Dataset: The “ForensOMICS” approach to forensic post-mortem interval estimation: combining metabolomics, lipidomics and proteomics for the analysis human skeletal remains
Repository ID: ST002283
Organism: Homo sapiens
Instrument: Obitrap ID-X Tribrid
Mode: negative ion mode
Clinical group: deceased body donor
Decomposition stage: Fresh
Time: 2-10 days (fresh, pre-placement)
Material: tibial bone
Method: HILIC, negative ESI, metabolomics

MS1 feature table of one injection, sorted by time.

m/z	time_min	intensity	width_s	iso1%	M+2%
996.475	1.53	3.0e4	6	-	-
370.074	1.54	1.1e5	8	-	-
411.268	1.54	5.4e4	11	-	-
1166.546	1.55	3.1e4	4	-	-
481.328	1.56	1.2e5	8	-	-
944.517	1.56	2.9e4	3	-	-
386.968	1.57	8.8e4	6	-	-
1004.471	1.57	3.3e4	5	-	-
364.966	1.58	6.6e4	5	-	-
1069.493	1.58	4.4e4	6	-	-
414.118	1.58	4.0e4	6	-	-
407.167	1.59	1.1e5	6	-	-
925.441	1.59	8.1e4	5	81	-
701.188	1.59	7.0e4	4	-	-
473.290	1.59	5.9e4	2	-	-
1089.504	1.59	3.6e4	4	-	-
693.207	1.60	1.4e5	7	34	-
599.092	1.60	1.3e5	4	-	-
388.084	1.60	7.8e4	5	-	-
483.326	1.60	6.7e4	8	-	-
439.282	1.60	6.4e4	8	-	-
863.241	1.60	5.4e4	5	-	-
759.521	1.60	5.1e4	8	-	-
798.424	1.60	5.1e4	8	-	-
683.178	1.60	4.7e4	3	-	-
606.322	1.60	4.4e4	10	-	-
482.331	1.60	4.0e4	9	-	-
828.390	1.60	3.9e4	7	-	-
426.964	1.60	3.8e4	5	-	-
441.279	1.60	3.1e4	7	-	-
562.137	1.60	3.1e4	6	-	-
518.300	1.61	1.3e5	9	-	-
1043.303	1.61	1.3e5	4	-	-
1045.301	1.61	7.2e4	2	-	-
593.192	1.61	6.1e4	4	-	-
624.113	1.61	5.1e4	3	-	-
699.319	1.61	4.9e4	5	-	-
784.361	1.61	4.1e4	4	-	-
585.325	1.61	3.9e4	4	-	-
727.348	1.61	3.6e4	4	-	-
637.322	1.62	8.7e4	9	-	-
855.258	1.62	8.2e4	8	36	-
476.960	1.62	7.6e4	5	-	-
675.110	1.62	5.8e4	4	-	-
771.366	1.62	5.4e4	6	-	-
537.115	1.62	5.4e4	4	-	-
665.212	1.62	5.3e4	7	-	-
435.042	1.62	5.1e4	2	-	-
734.346	1.62	3.3e4	5	-	-
981.464	1.62	3.0e4	5	-	-
583.228	1.63	1.5e5	5	23	-
490.287	1.63	1.1e5	9	-	-
705.083	1.63	9.8e4	4	-	-
710.312	1.63	9.3e4	7	-	-
909.446	1.63	7.9e4	6	65	-
1007.326	1.63	7.4e4	4	-	-
445.071	1.63	6.9e4	5	-	-
532.228	1.63	5.7e4	4	-	-
580.272	1.63	5.4e4	7	-	-
475.169	1.63	4.9e4	4	-	-
420.990	1.63	4.7e4	4	-	-
513.059	1.63	4.4e4	4	-	-
505.164	1.63	4.3e4	4	-	-
501.090	1.63	4.2e4	5	-	-
764.356	1.63	4.2e4	5	-	-
581.216	1.64	1.4e5	3	-	-
437.089	1.64	1.3e5	4	-	-
526.174	1.64	1.2e5	4	-	-
447.255	1.64	1.2e5	9	-	-
383.117	1.64	1.1e5	3	-	-
604.221	1.64	1.0e5	2	-	-
579.161	1.64	9.4e4	5	-	-
482.148	1.64	8.9e4	2	-	-
554.202	1.64	8.7e4	4	-	-
540.190	1.64	8.5e4	3	-	-
485.148	1.64	8.4e4	3	-	-
645.244	1.64	8.0e4	5	65	-
569.217	1.64	7.2e4	4	-	-
610.244	1.64	7.0e4	2	-	-
568.271	1.64	6.6e4	6	-	-
567.200	1.64	6.5e4	2	-	-
468.169	1.64	6.5e4	4	-	-
539.205	1.64	6.3e4	2	-	-
679.122	1.64	6.3e4	3	-	-
679.340	1.64	5.3e4	3	-	-
466.121	1.64	5.1e4	4	-	-
902.436	1.64	5.0e4	4	-	-
497.199	1.64	4.9e4	4	-	-
686.339	1.64	4.9e4	8	-	-
479.187	1.64	4.3e4	2	-	-
437.178	1.64	4.3e4	2	-	-
970.464	1.64	3.9e4	4	-	-
525.302	1.64	3.8e4	4	-	-
655.303	1.64	3.6e4	4	-	-
381.190	1.64	3.2e4	8	-	-
845.274	1.65	1.5e5	5	43	-
421.297	1.65	1.1e5	5	-	-
524.195	1.65	9.8e4	4	40	-
469.153	1.65	9.1e4	3	-	-
527.209	1.65	9.0e4	5	-	-
